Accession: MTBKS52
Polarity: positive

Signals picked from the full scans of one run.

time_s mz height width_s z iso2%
1046 556.588 6.7e1 5 - -
1046 393.318 3.1e1 4 - -
1047 661.656 1.1e2 4 - -
1047 760.796 4.7e1 6 - -
1047 761.718 4.1e1 4 - -
1047 694.496 4.0e1 5 - -
1047 537.913 3.9e1 6 - -
1047 692.704 1.3e2 13 - -
1047 510.512 1.0e2 8 - -
1047 535.510 6.3e1 5 - -
1047 129.994 4.2e1 6 - -
1047 1110.807 2.6e1 4 - -
1048 524.527 1.3e2 6 - -
1048 526.537 1.2e2 13 - -
1048 718.735 1.0e2 4 - -
1048 656.622 9.8e1 4 - -
1048 507.474 5.4e1 6 - -
1048 584.497 3.6e1 3 - -
1048 551.536 9.5e1 5 - -
1048 587.539 8.8e1 6 - -
1048 523.493 7.5e1 3 - -
1048 742.735 5.1e1 4 - -
1048 103.962 2.6e1 6 - -
1049 666.686 1.3e2 8 - -
1049 579.571 1.3e2 19 - -
1049 546.506 9.9e1 6 - -
1049 681.641 7.7e1 4 - -
1049 464.420 3.5e1 5 - -
1049 647.637 1.3e2 2 - -
1049 548.524 1.2e2 4 - -
1049 600.554 9.6e1 4 - -
1049 670.629 9.6e1 7 - -
1049 657.610 9.6e1 12 - -
1049 511.505 6.5e1 3 - -
1050 663.653 1.3e2 4 - -
1050 522.512 1.2e2 5 - -
1050 362.938 1.2e2 3 - -
1050 614.578 1.1e2 3 - -
1050 603.559 1.1e2 5 - -
1050 706.711 1.1e2 7 - -
1050 498.914 9.3e1 8 - -
1050 698.674 8.5e1 8 - -
1050 686.446 3.5e1 5 - -
1050 149.935 2.5e1 10 - -
1050 645.609 1.2e2 18 - -
1050 589.543 1.2e2 9 - -
1050 577.547 1.2e2 15 - -
1050 720.718 9.3e1 5 - -
1050 115.089 9.1e1 19 - -
1050 634.883 8.5e1 11 - -
1050 572.529 8.4e1 7 - -
1050 537.517 8.2e1 6 - -
1050 557.480 7.6e1 10 - -
1050 144.987 7.3e1 7 - -
1050 945.843 3.2e1 3 - -
1051 649.643 1.3e2 7 - -
1051 628.589 1.2e2 12 - -
1051 560.522 1.1e2 17 - -
1051 338.354 5.4e1 8 - -
1051 673.891 4.3e1 5 - -
1051 672.645 1.3e2 9 - -
1051 571.521 7.2e1 6 - -
1051 726.695 5.8e1 9 - -
1051 756.748 5.4e1 5 - -
1051 663.476 4.4e1 4 - -
1051 499.516 3.2e1 3 - -
1052 534.508 1.1e2 11 - -
1052 628.580 1.1e2 5 - -
1052 716.701 1.0e2 7 - -
1052 706.726 9.6e1 6 - -
1052 496.486 8.2e1 4 - -
1052 547.511 6.7e1 6 - -
1052 633.623 1.3e2 6 - -
1052 265.970 1.1e2 22 - -
1052 673.639 9.2e1 9 - -
1052 539.538 8.5e1 6 - -
1052 454.439 2.8e1 5 - -
1052 530.845 2.5e1 4 - -
1053 586.545 8.8e1 10 - -
1053 714.685 8.4e1 9 - -
1053 715.680 5.8e1 5 - -
1053 710.642 5.5e1 5 - -
1053 491.447 3.3e1 5 - -
1053 490.438 2.7e1 3 - -
1053 591.565 1.2e2 11 - -
1053 661.644 1.1e2 6 - -
1053 565.559 1.0e2 3 - -
1053 567.558 1.0e2 5 - -
1053 673.655 9.8e1 4 - -
1053 520.482 7.0e1 2 - -
1053 685.425 5.0e1 4 - -
1054 680.676 1.3e2 5 - -
1054 637.647 1.2e2 7 - -
1054 186.158 3.2e1 5 - -
1054 834.773 2.6e1 5 - -
1054 600.553 9.6e1 5 - -
1054 549.525 7.4e1 8 - -
1054 129.990 4.7e1 7 - -
1054 505.445 4.2e1 3 - -
1055 551.531 8.4e1 4 - -
1055 699.602 4.7e1 3 - -
1055 493.463 4.4e1 4 - -
1055 561.523 6.9e1 5 - -
1055 569.444 2.5e1 3 - -
1056 698.658 7.7e1 6 - -
1056 523.499 4.5e1 6 - -
1056 567.907 2.4e1 5 - -
1057 685.651 6.9e1 6 - -
1057 804.816 3.8e1 6 - -
1058 691.668 9.9e1 5 - -
1058 685.442 5.3e1 5 - -
1058 1217.769 3.3e1 4 - -
1058 627.649 3.2e1 5 - -
1058 730.709 6.7e1 7 - -
1058 938.790 6.2e1 3 - -
1058 401.952 5.1e1 4 - -
1058 1149.813 3.8e1 8 - -
1059 1006.785 5.7e1 7 - -
1059 828.813 5.0e1 3 - -
1059 975.823 3.8e1 5 - -
1059 454.430 1.9e1 4 - -
1059 105.959 1.7e1 6 - -
1059 540.546 1.0e2 5 - -
1059 614.576 8.1e1 3 - -
1059 598.619 6.2e1 6 - -
1059 1081.843 5.6e1 4 - -
1059 542.559 4.7e1 7 - -
1059 480.463 3.9e1 8 - -
1060 1178.801 1.1e2 8 - -
1060 706.722 8.9e1 5 - -
1060 537.920 5.8e1 9 - -
1060 558.512 5.6e1 5 - -
1060 923.806 3.0e1 5 - -
1060 1246.789 9.3e1 4 - -
1060 684.645 8.8e1 4 - -
1060 469.937 7.2e1 5 - -
1060 613.568 7.1e1 4 - -
1060 665.527 3.5e1 5 - -
1061 609.610 1.2e2 7 - -
1061 741.895 6.8e1 8 - -
1061 728.718 6.6e1 4 - -
1061 605.913 5.3e1 8 - -
1061 489.419 2.3e1 5 - -
1061 536.522 1.3e2 8 - -
1061 678.692 1.3e2 6 - -
1061 579.573 1.0e2 4 - -
1061 601.559 8.2e1 4 - -
1061 744.727 6.9e1 5 - -
1061 535.499 6.8e1 4 - -
1061 532.491 6.7e1 4 - -
1061 731.704 4.3e1 4 - -
1061 635.881 3.7e1 5 - -
1062 615.567 8.1e1 6 - -
1062 508.494 7.0e1 8 - -
1062 547.506 6.2e1 10 - -
1062 673.637 9.5e1 2 - -
1062 587.535 8.6e1 4 - -
1062 525.517 6.3e1 4 - -
1062 907.857 3.5e1 4 - -
1062 768.744 3.4e1 4 - -
1063 702.673 9.3e1 3 - -
1063 242.932 3.8e1 5 - -
1063 497.473 3.1e1 2 - -
1063 475.421 1.9e1 6 - -
1063 672.654 1.1e2 4 - -
1063 574.531 1.0e2 8 - -
1063 687.665 1.0e2 6 - -
1063 609.458 4.4e1 4 - -
1063 431.930 3.5e1 4 - -
1063 788.799 3.2e1 3 - -
1064 661.646 1.3e2 4 - -
1064 674.655 1.3e2 8 - -
1064 588.551 1.2e2 12 - -
1064 563.539 1.1e2 19 - -
1064 742.706 6.3e1 7 - -
1064 713.684 6.3e1 6 - -
1064 761.736 3.6e1 4 - -
1064 600.560 9.2e1 6 - -
1064 700.683 8.8e1 7 - -
1064 549.526 8.6e1 7 - -
1064 597.614 8.3e1 8 - -
1064 469.928 7.6e1 9 - -
1064 722.722 7.2e1 4 - -
1065 524.528 1.3e2 5 - -
1065 549.514 9.5e1 4 - -
1065 553.549 8.6e1 6 - -
1065 599.527 7.9e1 3 - -
1065 727.660 5.7e1 5 - -
1065 558.502 5.6e1 4 - -
1065 557.468 3.7e1 4 - -
1065 633.615 1.3e2 9 - -
1065 690.693 1.2e2 7 - -
1065 656.612 1.0e2 6 - -
1065 687.649 9.4e1 5 - -
1065 498.502 5.1e1 5 - -
1066 631.604 1.1e2 3 - -
1066 574.541 1.1e2 10 - -
1066 628.586 1.1e2 3 - -
1066 614.566 9.6e1 7 - -
1066 671.633 9.3e1 6 - -
1066 510.504 8.6e1 4 - -
1066 683.631 7.8e1 3 - -
1066 705.684 5.9e1 5 - -
1066 129.994 4.0e1 7 - -
1066 514.547 3.7e1 4 - -
1066 647.622 1.3e2 9 - -
1066 673.642 1.2e2 3 - -
1066 526.542 1.1e2 4 - -
1066 579.566 1.1e2 5 - -
1066 677.670 1.1e2 5 - -
1066 689.668 1.1e2 5 - -
1066 265.967 9.9e1 4 - -
1066 657.612 9.6e1 5 - -
1066 523.498 6.4e1 3 - -
1066 421.346 4.0e1 4 - -
1067 630.605 1.3e2 11 - -
1067 522.504 8.9e1 6 - -
1067 714.689 8.1e1 5 - -
1069 103.958 1.0e2 5 - -
1069 121.962 1.0e2 3 - -
1069 537.200 6.9e1 4 - -
1069 414.791 2.9e1 4 - -
1070 421.806 1.1e2 4 - -
1070 270.895 1.3e2 5 - -
1070 169.985 9.3e1 7 - -
1071 111.983 1.3e2 3 - -
1071 282.920 7.4e1 6 - -
1071 110.519 6.3e1 11 - -
1072 144.991 4.2e1 2 - -
1072 110.968 1.4e1 5 - -
1073 259.893 6.2e1 4 - -
1073 410.769 2.5e1 3 - -
1073 475.730 1.5e1 4 - -
1073 360.816 1.2e1 3 - -
1073 213.900 7.6e1 4 - -
1073 262.871 4.1e1 5 - -
1073 523.705 1.4e1 3 - -
1074 133.933 9.9e1 3 - -
1074 294.871 9.1e1 3 - -
1074 213.896 6.7e1 6 - -
1074 239.899 4.3e1 3 - -
1074 289.867 2.3e1 5 - -
1074 108.959 1.6e1 3 - -
1074 277.874 5.8e1 3 - -
1074 201.985 3.6e1 3 - -
1075 156.977 6.9e1 5 - -
1075 112.959 6.4e1 7 - -
1075 470.767 1.7e1 5 - -
1075 190.984 1.6e1 2 - -
1075 127.971 2.7e1 4 - -
1075 297.904 1.7e1 3 - -
1076 246.868 1.3e2 4 - -
1076 408.791 7.8e1 5 - -
1077 172.000 6.9e1 8 - -
1077 147.973 8.9e1 14 - -
1077 180.997 2.4e1 5 - -
1078 350.875 2.8e1 5 - -
1078 159.975 1.0e2 18 - -
1078 185.969 6.7e1 6 - -
1079 133.975 2.9e1 7 - -
1079 136.467 2.5e1 6 - -
1079 144.992 4.5e1 4 - -
1079 210.928 4.3e1 5 - -
1080 142.971 8.6e1 4 - -
1080 310.853 7.0e1 6 - -
1080 165.456 5.9e1 6 - -
1080 143.972 5.1e1 4 - -
1080 510.731 1.6e1 4 - -
1080 122.975 1.4e1 5 - -
1081 206.943 1.4e1 6 - -
1081 134.480 2.8e1 6 - -
1082 111.977 1.2e2 7 - -
1082 609.643 1.4e1 5 - -
1082 109.023 1.3e1 5 - -
1083 126.973 2.9e1 6 - -
1083 241.403 2.2e1 6 - -
1083 287.893 9.0e1 6 - -
1083 414.761 6.9e1 3 - -
1083 112.016 3.1e1 5 - -
1084 310.858 5.9e1 7 - -
1084 185.964 4.4e1 6 - -
1084 112.960 4.1e1 5 - -
1084 169.988 3.6e1 6 - -
1085 143.966 4.4e1 8 - -
1085 125.474 1.9e1 5 - -
1085 108.961 1.7e1 4 - -
1085 115.970 5.2e1 7 - -
1087 100.513 2.5e1 11 - -
1087 361.821 1.7e1 3 - -
1087 144.932 7.6e0 3 - -
1087 128.957 1.2e2 10 - -
1087 171.994 2.8e1 3 - -
1087 137.984 1.9e1 5 - -
1087 185.917 1.0e1 9 - -
1088 117.939 2.0e1 4 - -
1088 183.997 1.1e1 4 - -
1088 531.770 8.1e0 4 - -
1089 193.931 9.6e1 7 - -
1089 318.780 1.7e1 5 - -
1089 210.933 2.6e1 3 - -
1089 336.858 1.7e1 4 - -
1090 259.892 3.3e1 4 - -
1090 103.959 1.2e1 4 - -
1090 100.518 1.1e1 5 - -
1090 126.970 2.1e1 8 - -
1091 149.034 5.0e0 5 - -
1091 182.987 8.7e1 4 - -
1092 195.922 1.1e1 5 - -
1092 363.804 2.9e1 5 - -
1092 172.001 1.3e1 4 - -
1092 364.812 7.1e0 4 - -
1093 142.968 5.6e1 10 - -
1093 453.752 1.3e1 3 - -
1093 129.961 9.6e0 4 - -
1093 408.802 3.0e1 5 - -
1094 258.889 9.0e1 4 - -
1094 139.032 1.1e1 4 - -
1094 154.993 6.3e1 4 - -
1095 128.954 7.4e1 4 - -
1095 152.990 4.1e0 4 - -
1095 131.930 1.2e1 5 - -
1095 131.968 1.2e1 5 - -
1095 112.951 1.1e1 3 - -
1095 124.958 9.2e0 2 - -
1095 499.763 6.1e0 4 - -
1096 165.449 1.3e1 4 - -
1096 118.941 1.6e1 6 - -
1096 297.872 6.1e0 2 - -
1096 105.982 2.4e0 4 - -
1097 105.966 8.1e0 4 - -
1097 572.710 3.0e0 4 - -
1098 128.958 7.0e1 3 - -
1098 193.931 6.5e1 8 - -
1098 145.941 3.6e1 4 - -
1098 632.623 6.1e0 3 - -
1098 146.935 5.1e0 4 - -
1099 108.961 6.1e0 5 - -
1100 128.955 7.2e1 4 - -
1100 118.959 1.2e1 3 - -
1100 151.948 8.4e0 4 - -
1101 107.952 1.2e1 5 - -
1102 115.990 1.0e1 6 - -
1103 111.024 1.9e1 5 - -
1103 124.962 8.1e0 6 - -
1103 264.889 3.4e0 4 - -
1103 182.982 4.5e1 4 - -
1103 217.853 6.1e0 5 - -
1103 102.089 4.1e0 3 - -
1104 100.506 9.1e0 5 - -
1104 114.081 1.4e1 2 - -
1104 153.954 1.2e1 4 - -
1104 210.953 7.5e0 3 - -
1104 183.959 6.1e0 4 - -
1104 149.032 4.1e0 4 - -
1105 118.946 2.3e1 7 - -
1105 137.975 6.1e0 4 - -
1105 128.955 7.5e1 5 - -
1105 458.780 3.0e0 5 - -
1105 203.059 2.0e0 4 - -
1106 114.968 3.3e1 6 - -
1106 545.698 3.0e0 4 - -
1107 306.875 7.1e0 3 - -
1108 118.950 2.7e1 5 - -
1108 108.967 9.1e0 6 - -
1108 249.048 6.1e0 4 - -
1108 289.889 3.1e0 5 - -
1108 529.724 3.0e0 6 - -
1108 100.970 3.0e0 5 - -
1109 158.966 1.0e2 5 - -
1109 246.870 2.5e1 6 - -
1110 125.969 8.8e0 3 - -
1110 279.891 2.0e0 5 - -
1110 114.973 2.0e1 5 - -
1111 193.930 3.7e1 9 - -
1111 100.507 4.9e0 6 - -
1112 128.954 6.5e1 3 - -
1112 258.899 3.9e1 6 - -
1112 182.989 1.9e1 7 - -
1112 118.942 2.9e1 5 - -
1113 481.677 2.0e0 4 - -
1113 143.963 3.3e1 12 - -
1114 128.958 5.0e1 10 - -
1114 100.931 8.1e0 4 - -
1114 416.734 5.1e0 4 - -
1114 297.856 2.0e0 4 - -
1114 158.968 8.8e1 7 - -
1114 100.935 1.2e1 8 - -
1114 171.996 8.1e0 3 - -
1114 576.712 3.0e0 4 - -
1114 108.917 2.0e0 4 - -
1115 159.978 3.4e1 2 - -
1115 129.052 4.1e0 8 - -
1115 188.967 3.0e0 3 - -
1116 107.952 1.4e1 6 - -
1116 391.262 2.0e0 4 - -
1116 143.968 2.8e1 3 - -
1116 154.968 9.1e0 4 - -
1116 137.969 7.1e0 7 - -
1116 340.831 6.1e0 3 - -
1117 136.956 6.1e0 7 - -
